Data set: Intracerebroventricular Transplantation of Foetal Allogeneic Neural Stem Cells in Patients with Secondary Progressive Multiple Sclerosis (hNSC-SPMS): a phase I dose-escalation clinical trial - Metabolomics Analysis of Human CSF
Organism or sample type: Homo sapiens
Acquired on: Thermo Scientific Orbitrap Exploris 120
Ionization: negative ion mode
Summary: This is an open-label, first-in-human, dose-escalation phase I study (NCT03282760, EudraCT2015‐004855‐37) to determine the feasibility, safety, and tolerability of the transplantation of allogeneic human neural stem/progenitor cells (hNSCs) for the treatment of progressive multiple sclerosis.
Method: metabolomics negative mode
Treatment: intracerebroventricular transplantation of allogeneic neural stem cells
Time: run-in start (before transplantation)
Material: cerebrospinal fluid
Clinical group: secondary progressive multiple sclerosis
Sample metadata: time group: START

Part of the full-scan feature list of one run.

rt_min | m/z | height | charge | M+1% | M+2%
2.06 | 383.045 | 1.3e5 | - | - | -
2.06 | 917.479 | 1.3e5 | 1 | 62 | -
2.06 | 336.776 | 1.1e5 | - | - | -
2.06 | 810.529 | 9.8e4 | - | - | -
2.06 | 329.233 | 9.6e4 | - | - | -
2.06 | 802.597 | 9.5e4 | - | - | -
2.06 | 404.292 | 8.9e4 | - | - | -
2.06 | 173.829 | 8.5e4 | - | - | -
2.06 | 219.103 | 8.1e4 | - | - | -
2.06 | 427.182 | 8.0e4 | - | - | -
2.06 | 503.163 | 7.4e4 | - | - | -
2.07 | 305.031 | 9.0e5 | - | - | -
2.07 | 291.016 | 9.0e5 | - | - | -
2.07 | 631.123 | 8.0e5 | 1 | 43 | 36
2.07 | 245.845 | 7.8e5 | - | - | -
2.07 | 352.033 | 7.0e5 | - | - | -
2.07 | 489.278 | 4.1e5 | - | - | -
2.07 | 378.053 | 3.7e5 | - | - | -
2.07 | 354.030 | 3.5e5 | - | - | -
2.07 | 249.841 | 3.4e5 | - | - | -
2.07 | 379.050 | 3.1e5 | 1 | 32 | -
2.07 | 177.056 | 2.9e5 | - | - | -
2.07 | 355.028 | 2.8e5 | - | - | -
2.07 | 371.066 | 1.9e5 | - | - | -
2.07 | 397.061 | 1.4e5 | - | - | -
2.07 | 306.031 | 1.3e5 | - | - | -
2.07 | 429.050 | 1.1e5 | - | - | -
2.07 | 855.660 | 9.1e4 | - | - | -
2.07 | 347.208 | 8.9e4 | - | - | -
2.07 | 527.253 | 8.6e4 | - | - | -
2.07 | 414.954 | 8.5e4 | - | - | -
2.07 | 412.956 | 8.0e4 | - | - | -
2.07 | 251.114 | 7.4e4 | - | - | -
2.07 | 671.118 | 7.0e4 | - | - | -
2.07 | 401.302 | 8.8e5 | 1 | 30 | -
2.07 | 229.181 | 7.2e5 | - | - | -
2.07 | 156.912 | 3.9e5 | - | - | -
2.07 | 182.955 | 3.5e5 | - | - | -
2.07 | 271.888 | 2.9e5 | - | - | -
2.07 | 387.286 | 2.1e5 | - | - | -
2.07 | 91.022 | 2.1e5 | - | - | -
2.07 | 474.406 | 1.1e5 | - | - | -
2.07 | 418.326 | 1.1e5 | - | - | -
2.07 | 285.207 | 9.0e4 | - | - | -
2.07 | 371.226 | 7.8e4 | - | - | -
2.07 | 189.838 | 7.7e4 | - | - | -
2.07 | 251.839 | 7.7e4 | - | - | -
2.07 | 89.941 | 7.0e4 | - | - | -
2.08 | 237.150 | 1.1e6 | 1 | 15 | -
2.08 | 305.067 | 9.5e5 | - | - | -
2.08 | 237.044 | 5.8e5 | - | - | -
2.08 | 177.092 | 2.3e5 | - | - | -
2.08 | 171.832 | 1.4e5 | - | - | -
2.08 | 420.153 | 1.2e5 | - | - | -
2.08 | 255.055 | 1.4e6 | - | - | -
2.08 | 271.192 | 5.7e5 | 1 | 13 | -
2.08 | 189.092 | 4.1e5 | - | - | -
2.08 | 112.923 | 1.7e5 | - | - | -
2.08 | 283.192 | 1.4e5 | - | - | -
2.08 | 431.229 | 1.4e5 | - | - | -
2.08 | 381.195 | 1.4e5 | - | - | -
2.08 | 138.860 | 1.4e5 | - | - | -
2.08 | 408.269 | 1.3e5 | - | - | -
2.08 | 893.156 | 1.2e5 | - | - | -
2.08 | 361.278 | 1.1e5 | - | - | -
2.08 | 821.610 | 1.1e5 | - | - | -
2.08 | 393.105 | 1.0e5 | - | - | -
2.08 | 449.312 | 9.6e4 | - | - | -
2.08 | 501.111 | 8.8e4 | - | - | -
2.08 | 363.185 | 8.0e4 | - | - | -
2.08 | 833.610 | 8.0e4 | - | - | -
2.09 | 255.233 | 1.1e6 | 1 | 20 | -
2.09 | 845.611 | 1.0e6 | 1 | 34 | -
2.09 | 301.006 | 7.9e5 | - | - | -
2.09 | 213.150 | 7.3e5 | 1 | 15 | -
2.09 | 377.021 | 3.7e5 | - | - | -
2.09 | 445.239 | 2.8e5 | - | - | -
2.09 | 302.005 | 2.4e5 | - | - | -
2.09 | 363.060 | 2.2e5 | - | - | -
2.09 | 293.176 | 2.1e5 | - | - | -
2.09 | 421.030 | 1.8e5 | - | - | -
2.09 | 729.142 | 1.7e5 | 1 | 66 | -
2.09 | 405.304 | 1.6e5 | - | - | -
2.09 | 870.623 | 1.5e5 | - | - | -
2.09 | 257.051 | 1.4e5 | - | - | -
2.09 | 490.281 | 1.3e5 | - | - | -
2.09 | 674.097 | 1.2e5 | - | - | -
2.09 | 160.038 | 1.1e5 | - | - | -
2.09 | 795.551 | 1.1e5 | - | - | -
2.09 | 343.267 | 1.1e5 | - | - | -
2.09 | 525.201 | 1.0e5 | - | - | -
2.09 | 804.197 | 1.0e5 | 1 | 68 | -
2.09 | 430.182 | 9.3e4 | - | - | -
2.09 | 716.127 | 8.6e4 | - | - | -
2.09 | 761.581 | 8.1e4 | - | - | -
2.09 | 226.801 | 8.0e4 | - | - | -
2.09 | 273.886 | 7.6e4 | - | - | -
2.09 | 164.929 | 7.4e4 | - | - | -
2.09 | 902.522 | 7.4e4 | - | - | -
2.09 | 185.155 | 7.3e4 | - | - | -
